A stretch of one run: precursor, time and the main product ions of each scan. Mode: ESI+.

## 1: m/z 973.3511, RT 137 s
<moz>387.139 146.081 388.140 242.064 369.129 128.070 308.137 147.087 666.264 497.175 811.301 279.109 195.065 127.040 129.051 214.069 533.214 370.127 430.141 973.341 439.832 281.112 827.278 228.030 550.194 168.064 201.084 189.080 549.184 555.232 178.080 197.092 665.242 109.028 263.111 550.145</moz>
<relInt>100.0 28.9 25.5 12.4 11.3 7.2 6.9 6.2 5.7 5.4 5.0 4.9 4.8 4.6 4.5 4.4 4.4 4.1 3.8 3.8 3.6 3.6 3.6 3.5 3.5 3.4 3.4 3.3 3.3 3.2 3.1 3.1 3.1 3.0 3.0 3.0</relInt>

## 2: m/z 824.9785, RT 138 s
<moz>188.092 170.081 138.053 128.070 421.149 608.233 218.064 126.056 650.237 168.067 189.095 423.166 387.143 204.084 171.084 463.152 822.373 295.128 150.054 422.155 405.165 136.046 658.656 188.053 146.082 190.095 185.088 200.058 786.456 515.217 605.942 218.118 246.100 602.935 228.087 514.693</moz>
<relInt>100.0 89.9 39.0 28.2 24.7 24.7 23.1 21.5 18.8 18.3 14.3 9.5 9.2 8.3 7.7 7.6 7.6 6.7 6.1 5.6 5.5 5.4 5.2 5.0 4.9 4.9 4.8 4.8 4.7 4.4 4.2 4.1 4.1 4.1 4.0 4.0</relInt>

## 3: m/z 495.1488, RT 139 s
<moz>495.148 375.200 136.074 158.117 493.182 327.136 493.263 371.161 86.099 492.186 474.689 493.141 333.035 221.104 376.199 493.227 199.097 492.234 180.027 369.142 420.102 476.184 234.098 84.053 173.132 249.165 190.140 197.107 296.128 387.688 101.064 370.163 377.145 132.097 216.161 311.104</moz>
<relInt>100.0 12.9 6.8 4.9 3.0 2.8 2.7 2.5 2.2 2.1 2.1 2.1 2.0 2.0 2.0 1.9 1.9 1.8 1.7 1.7 1.7 1.7 1.7 1.6 1.6 1.6 1.5 1.5 1.5 1.5 1.5 1.5 1.5 1.4 1.4 1.4</relInt>

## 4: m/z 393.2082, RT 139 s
<moz>393.207 158.118 391.190 330.995 276.132 246.150 205.091 133.104 391.690 283.056 263.108 367.166 128.111 236.016 160.076 337.005 206.126 251.105 263.771 183.100 187.083 320.098 349.197 391.150 120.089 162.043 349.118 169.050 270.125 87.103 129.095 156.077 224.059 355.125 378.116 221.099</moz>
<relInt>100.0 20.6 20.6 16.0 13.8 13.0 12.5 11.9 11.9 10.8 10.6 10.6 10.3 10.3 10.0 10.0 9.8 9.8 9.5 9.2 9.2 9.2 8.9 8.9 8.7 8.7 8.7 8.4 8.4 8.1 8.1 8.1 8.1 8.1 8.1 7.9</relInt>

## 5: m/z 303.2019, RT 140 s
<moz>303.201 185.130 157.129 144.104 84.081 179.028 285.189 125.072 120.081 219.103 285.110 143.121 86.096 201.103 190.070 138.068 201.123 82.065 173.127 128.113 118.086 129.065 140.115 205.135 279.921 87.100 254.168 285.152 85.063 116.071 206.128 239.117 240.126 145.093 170.062 201.143</moz>
<relInt>100.0 22.6 21.3 16.0 15.0 13.7 13.5 12.7 11.7 11.7 11.7 11.4 10.9 10.7 10.4 9.9 9.9 9.6 9.6 9.4 9.1 9.1 9.1 9.1 9.1 8.9 8.9 8.9 8.4 8.4 8.4 8.1 8.1 7.9 7.6 7.6</relInt>

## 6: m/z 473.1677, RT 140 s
<moz>393.208 394.212 229.156 86.097 244.131 470.212 471.178 130.086 227.178 203.073 388.201 455.204 229.086 395.202 420.063 452.165 279.114 357.172 355.812 357.210 147.072 355.981 395.233 102.053 181.056 294.112 333.089 345.183 148.056 189.049 303.114 388.289 181.035 201.140 207.109 237.117</moz>
<relInt>100.0 24.1 10.8 8.7 8.4 5.6 5.5 4.2 3.6 3.4 3.4 3.3 3.3 3.3 3.3 3.3 3.1 3.0 2.9 2.9 2.8 2.8 2.8 2.7 2.7 2.7 2.7 2.7 2.6 2.6 2.6 2.6 2.5 2.5 2.5 2.5</relInt>

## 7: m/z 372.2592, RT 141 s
<moz>327.202 372.259 133.084 89.059 328.202 215.141 177.108 370.194 86.095 283.180 306.177 355.241 370.126 116.072 88.041 156.082 351.167 161.024 345.207 356.165 197.160 247.165 107.989 119.053 251.129 296.090 315.166 170.111 214.145 308.160 133.919 190.061 193.065 260.083 357.135 150.913</moz>
<relInt>100.0 95.5 39.2 18.2 15.1 13.5 9.3 9.3 8.1 7.8 7.5 7.0 6.7 6.6 6.4 6.3 6.0 5.8 5.5 5.5 5.2 5.1 4.9 4.9 4.9 4.8 4.8 4.6 4.6 4.6 4.5 4.5 4.5 4.5 4.5 4.3</relInt>

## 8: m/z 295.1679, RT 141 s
<moz>136.075 86.096 119.048 137.080 197.129 120.082 278.096 130.084 248.097 195.113 275.109 84.040 132.102 185.134 229.089 230.141 97.050 94.025 221.100 133.087 149.058 183.079 255.142 261.087 142.088 200.143 195.086 91.054 105.050 213.141 293.147 161.090 164.035 179.113 229.056 143.968</moz>
<relInt>100.0 20.3 13.0 10.7 7.6 6.3 6.3 5.6 5.3 5.1 5.0 4.9 4.8 4.8 4.4 4.3 4.1 3.9 3.6 3.5 3.5 3.5 3.5 3.5 3.4 3.3 3.2 3.1 3.1 3.1 3.1 2.9 2.9 2.9 2.9 2.8</relInt>

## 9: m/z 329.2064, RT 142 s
<moz>133.086 327.201 89.060 177.112 134.090 221.139 283.175 239.149 178.116 90.063 329.207 107.070 195.123 87.044 284.177 222.141 131.070 240.152 135.093 309.192 151.096</moz>
<relInt>100.0 98.9 87.7 40.7 10.4 8.8 8.6 7.9 5.4 5.0 5.0 3.1 2.5 1.8 1.8 1.7 1.7 1.4 1.3 1.2 1.2</relInt>

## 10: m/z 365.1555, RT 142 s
<moz>363.162 365.156 305.158 251.083</moz>
<relInt>100.0 49.2 11.9 1.5</relInt>

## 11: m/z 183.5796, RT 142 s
<moz>161.065 139.053 163.027 126.045 148.056 181.038 145.018 149.061 117.041 100.993 163.057 119.003 128.146 162.063</moz>
<relInt>100.0 41.8 29.0 28.4 26.0 14.4 6.3 5.3 5.3 4.8 4.4 3.6 3.4 3.1</relInt>

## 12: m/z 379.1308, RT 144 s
<moz>377.141 379.132 319.136 207.053 320.140 277.096 251.084 321.121 163.028 233.069 145.020 177.043 331.135 261.131 265.094</moz>
<relInt>100.0 34.5 15.6 4.7 3.5 2.6 2.3 2.3 1.8 1.6 1.4 1.2 1.2 1.1 1.1</relInt>

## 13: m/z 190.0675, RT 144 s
<moz>190.068 161.066 139.051 126.044 148.057 146.060 144.044 145.018 181.037 143.001 168.061 147.038 152.060 128.045 104.032 117.041 131.035 168.042 146.038 152.842 122.038 100.988 113.036 114.968 149.939 167.970 133.008 140.050 105.965 163.109 177.038 178.990 158.126 163.037 163.018 162.067</moz>
<relInt>100.0 30.9 8.8 8.5 7.8 7.4 4.3 4.1 3.8 2.1 1.9 1.9 1.5 1.2 1.1 1.1 1.1 1.1 1.1 1.0 1.0 0.9 0.9 0.9 0.8 0.8 0.8 0.8 0.7 0.7 0.7 0.7 0.7 0.6 0.6 0.6</relInt>

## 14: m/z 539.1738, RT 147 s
<moz>539.175 419.225 437.229 439.245 537.198 136.076 537.261 353.153 420.235 143.090 247.078 283.107 203.092 450.095 368.691 199.150 496.024 120.083 331.169 363.119 500.678 504.182 523.235 213.057 292.127 428.095 537.135 350.112 448.227 157.097 173.062 360.804 452.798 477.226 243.125 341.195</moz>
<relInt>100.0 9.2 5.9 4.3 3.5 2.9 2.5 2.3 2.1 1.9 1.7 1.7 1.6 1.6 1.5 1.4 1.4 1.4 1.4 1.4 1.4 1.4 1.4 1.3 1.3 1.3 1.3 1.3 1.2 1.1 1.1 1.1 1.1 1.1 1.0 1.0</relInt>

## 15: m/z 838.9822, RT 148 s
<moz>188.092 170.081 150.054 168.064 128.070 608.230 138.055 189.094 210.074 650.246 126.056 421.145 204.089 218.064 405.151 629.245 423.158 739.336 171.085 609.244 146.082 838.984 463.157 651.254 183.113 109.027 387.148 281.119 830.626 210.127 186.077 206.063 173.088 218.111 632.208 219.069</moz>
<relInt>100.0 62.8 26.9 22.7 19.3 19.2 19.1 15.1 14.3 13.8 13.2 10.2 9.9 9.2 9.0 8.0 7.8 7.1 6.6 6.6 6.2 6.2 5.6 5.5 5.2 4.6 4.5 4.3 4.2 3.9 3.8 3.8 3.7 3.7 3.7 3.5</relInt>

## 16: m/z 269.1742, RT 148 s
<moz>269.172 233.150 136.079 175.112 179.107 207.139 251.165 191.147 107.087 182.123 193.119 250.071 125.094 189.128 97.100 133.105 126.093 129.070 167.116 157.107 171.114 193.089 177.093 215.142 238.078 205.159 79.051 95.084 114.054 148.120 137.095 149.130 173.132 264.078 186.094 120.083</moz>
<relInt>100.0 14.9 14.5 12.0 11.0 10.7 10.3 10.2 9.9 9.0 8.5 7.9 7.4 7.2 6.7 6.7 6.6 6.4 6.4 6.2 6.2 6.2 6.1 5.9 5.9 5.3 5.1 4.9 4.9 4.9 4.8 4.8 4.8 4.8 4.6 4.4</relInt>

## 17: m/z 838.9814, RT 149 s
<moz>188.092 170.082 189.096 650.243 218.066 150.055 246.095 168.063 608.230 146.082 128.070 210.080 463.152 837.395 138.057 609.226 126.055 200.052 651.248 421.145 204.090 424.152 169.096 629.741 211.080 465.157 436.689 171.084 388.143 629.227 836.339 186.077 630.231 423.154 795.326 777.631</moz>
<relInt>100.0 40.4 22.4 20.5 19.8 19.7 16.0 15.0 14.7 13.9 12.6 11.9 10.7 10.5 10.4 9.8 9.5 9.5 8.5 8.4 8.1 7.8 7.4 6.9 6.7 6.7 6.4 6.2 6.2 6.1 6.1 5.8 5.7 5.6 5.6 5.3</relInt>

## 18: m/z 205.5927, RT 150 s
<moz>183.078 161.066 163.027 139.052 145.017 126.043 189.042 181.034 148.059 163.854 153.021 184.082 187.026</moz>
<relInt>100.0 89.1 23.6 22.7 14.5 12.9 10.3 7.5 6.6 4.1 3.9 3.6 3.5</relInt>

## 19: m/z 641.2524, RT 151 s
<moz>371.227 372.231 133.086 89.060 177.112 271.032 156.012 221.138 373.231 327.202 283.175 134.090 272.035 265.165</moz>
<relInt>100.0 18.1 14.2 10.2 8.7 8.4 7.9 2.5 2.4 1.6 1.5 1.4 1.2 1.0</relInt>

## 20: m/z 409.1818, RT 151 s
<moz>407.189 409.185 349.182 350.187</moz>
<relInt>100.0 20.6 11.4 1.9</relInt>

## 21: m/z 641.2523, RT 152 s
<moz>371.227 133.085 372.230 89.060 271.031 156.012 177.112 373.232 221.137 327.201 283.174 134.089 272.035 273.026 265.163 157.015</moz>
<relInt>100.0 20.1 18.3 16.6 11.1 10.5 9.6 2.8 2.4 2.3 1.5 1.5 1.4 1.2 1.1 1.1</relInt>

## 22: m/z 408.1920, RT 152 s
<moz>408.192 349.184 350.187</moz>
<relInt>100.0 50.2 9.0</relInt>

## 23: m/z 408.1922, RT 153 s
<moz>408.193 349.184 350.186</moz>
<relInt>100.0 49.8 7.8</relInt>

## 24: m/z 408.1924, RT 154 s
<moz>408.192 349.183 350.187</moz>
<relInt>100.0 48.3 8.3</relInt>

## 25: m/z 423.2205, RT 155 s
<moz>421.169 423.220 363.160 364.165 305.157 363.122 136.076 86.096 265.116 116.069 309.185 317.146 404.086 120.079</moz>
<relInt>100.0 77.2 10.0 1.7 1.7 1.6 1.5 1.4 1.3 1.2 1.1 1.1 1.1 1.0</relInt>

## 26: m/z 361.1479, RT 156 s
<moz>361.148 229.116 86.095 359.173 185.168 351.148 336.724 103.076 245.085 136.075 111.100 289.119 143.116 338.685 185.127 214.043 338.152 102.049 228.154 130.062 171.083 255.116 339.137 244.086 259.114 308.103 337.202 227.140 237.130 290.144 319.158 126.026 312.101 336.121 342.203 141.066</moz>
<relInt>100.0 24.3 21.0 12.0 9.2 7.9 7.7 7.5 7.5 7.3 7.2 7.2 6.7 6.7 6.5 6.5 6.3 6.2 6.2 5.8 5.8 5.8 5.8 5.6 5.6 5.6 5.6 5.5 5.5 5.5 5.5 5.3 5.3 5.3 5.3 5.1</relInt>

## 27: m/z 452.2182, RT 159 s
<moz>452.219 393.210 394.213</moz>
<relInt>100.0 62.3 11.5</relInt>

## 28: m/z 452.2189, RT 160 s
<moz>452.219 393.210 394.212</moz>
<relInt>100.0 52.2 8.9</relInt>

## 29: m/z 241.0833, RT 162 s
<moz>241.085 212.084 139.053 168.056 223.092 218.080 144.084 107.051 129.102 232.115 203.074 89.057 161.069 84.079 146.020 181.069 81.069 126.075 119.016 206.124 126.046 183.082 143.002 205.091 212.124 132.078 157.024 163.027 177.048 152.114 220.083 223.133 224.102 181.091 179.046</moz>
<relInt>100.0 18.5 14.5 13.5 13.1 12.9 12.4 11.5 9.8 9.8 9.3 9.1 8.9 8.2 7.9 7.9 7.2 7.2 7.0 7.0 6.8 6.8 6.5 6.3 6.3 6.1 5.8 5.6 5.4 5.1 5.1 4.7 4.7 4.4 4.2</relInt>

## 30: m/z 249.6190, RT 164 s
<moz>227.104 207.054 183.079 205.090 233.069 161.064 163.027 181.039 174.074 189.042 139.051 145.018 218.098 148.055 152.061 208.055 126.041 228.105 196.088 225.066 234.078 182.069 200.018</moz>
<relInt>100.0 57.8 43.3 40.8 36.6 30.1 27.4 18.1 15.7 14.5 11.4 9.5 8.3 7.0 5.3 4.9 4.8 4.4 4.3 4.0 3.8 3.5 3.3</relInt>

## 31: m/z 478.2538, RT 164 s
<moz>459.280 476.306 133.086 89.060 460.283 249.117 177.112 221.138 461.286 265.163 415.252 371.227 134.089 309.190 87.044 178.115 327.200 353.217 131.070 90.063 239.150 283.174 250.119 175.096 462.288</moz>
<relInt>100.0 59.1 36.2 31.9 23.7 23.5 21.0 8.0 4.4 4.2 3.6 2.9 2.9 2.6 1.9 1.9 1.8 1.8 1.7 1.3 1.3 1.3 1.3 1.2 1.0</relInt>

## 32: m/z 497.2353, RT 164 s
<moz>497.235 495.240 437.237 249.117 488.685 311.192 200.098 120.079 177.114 356.151 342.110 371.173 430.236 264.133 438.670 459.281 147.114 213.166 438.243 101.103 382.185 112.993 208.129 277.105 171.115 244.107 374.340 377.170 369.125</moz>
<relInt>100.0 21.3 3.4 1.1 0.8 0.8 0.8 0.7 0.7 0.7 0.6 0.6 0.6 0.6 0.6 0.6 0.6 0.6 0.6 0.6 0.6 0.5 0.5 0.5 0.5 0.5 0.5 0.5 0.5</relInt>

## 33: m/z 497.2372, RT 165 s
<moz>495.242 497.240 437.236 438.240</moz>
<relInt>100.0 12.8 12.0 2.7</relInt>

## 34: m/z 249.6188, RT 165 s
<moz>227.105 207.054 161.065 205.093 163.028 183.079 189.044 233.068 225.066 174.075 181.036 228.106 139.052 196.091 218.099 145.017 126.046 205.042 208.057 148.060 234.078 166.088 197.876 161.012 178.062 164.029 193.066</moz>
<relInt>100.0 66.7 41.1 40.7 37.5 34.3 33.3 27.2 24.4 22.3 18.4 14.9 14.6 12.2 11.3 10.6 9.3 9.2 7.3 5.1 5.1 5.0 4.7 4.3 4.2 4.1 4.1</relInt>

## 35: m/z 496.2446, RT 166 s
<moz>496.245 437.236 438.239 439.241</moz>
<relInt>100.0 58.8 11.3 2.8</relInt>

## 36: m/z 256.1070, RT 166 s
<moz>256.107 205.090 183.078 161.065 227.105 146.040 203.074 163.028 207.055 148.058 189.043 174.072 147.035 168.054 159.048 233.068 177.042 251.082 204.071 221.032 139.054 133.019 142.058 152.062 174.966 138.051 153.988 180.063 238.065 195.053 196.082 155.047 160.045 176.071 144.933 119.001</moz>
<relInt>100.0 18.8 17.9 17.8 11.5 9.3 8.3 8.0 7.5 6.7 6.2 6.0 6.0 5.4 4.8 4.7 4.5 4.5 4.3 4.1 3.3 3.0 3.0 3.0 2.8 2.7 2.7 2.7 2.7 2.6 2.6 2.6 2.6 2.6 2.5 2.4</relInt>

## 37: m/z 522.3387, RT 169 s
<moz>503.306 520.333 89.060 133.086 177.112 504.309 271.130 221.138 505.312 522.338 265.165 87.044 309.191 134.089 459.281 415.253 90.063 131.071 353.218 283.175 178.115 397.244 327.200 175.096 371.226 107.070 239.147</moz>
<relInt>100.0 88.9 46.8 45.4 24.7 21.8 16.9 8.0 5.7 5.2 4.3 3.4 3.1 3.0 2.8 2.8 2.4 2.3 2.3 2.1 2.0 1.7 1.6 1.6 1.2 1.1 1.1</relInt>

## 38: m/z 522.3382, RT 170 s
<moz>503.306 520.333 133.086 89.060 271.130 177.112 504.310 221.138 505.312 522.337 265.165 134.090 87.044 309.191 415.253 459.280 178.116 283.174 90.064 353.215 131.070 327.201 175.097 249.116 272.131 397.242 371.229 485.293</moz>
<relInt>100.0 88.7 49.3 47.5 26.0 25.1 22.9 7.6 5.6 4.9 4.2 3.7 3.5 3.0 2.6 2.4 2.3 2.3 2.2 2.2 2.0 2.0 1.5 1.4 1.4 1.3 1.2 1.0</relInt>

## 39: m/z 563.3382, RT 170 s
<moz>503.307 133.086 504.311 89.060 177.111 505.309 221.138 459.281 371.227 415.257 265.165 134.090 503.219 309.191 353.219 131.070 239.152 87.044 506.307 283.170 397.241 178.115 327.197 461.289 175.097 485.294 107.070</moz>
<relInt>100.0 27.2 24.8 23.7 15.7 5.0 3.7 3.4 2.3 2.2 1.9 1.8 1.8 1.7 1.7 1.5 1.5 1.4 1.4 1.4 1.2 1.2 1.1 1.1 1.0 1.0 1.0</relInt>

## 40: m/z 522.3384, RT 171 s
<moz>503.306 520.333 133.086 89.060 177.112 504.310 271.130 221.137 522.338 505.313 265.165 87.044 134.089 459.279 309.191 178.115 131.071 415.252 90.063 371.227 327.200 353.217 283.175 175.097 397.242 107.071 272.133 239.148</moz>
<relInt>100.0 88.3 51.1 45.1 25.7 21.5 15.2 7.6 5.4 5.1 4.4 3.6 3.5 3.2 3.1 2.6 2.6 2.2 2.1 2.0 1.8 1.8 1.8 1.6 1.5 1.2 1.0 1.0</relInt>

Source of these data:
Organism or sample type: Homo sapiens
Acquired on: maXis impact HD
Extract: 90% ethanol-water
Material: stool (fecal swab)
Method: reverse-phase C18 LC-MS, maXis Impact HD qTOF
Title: American Gut Phase 1 - Metabolomics
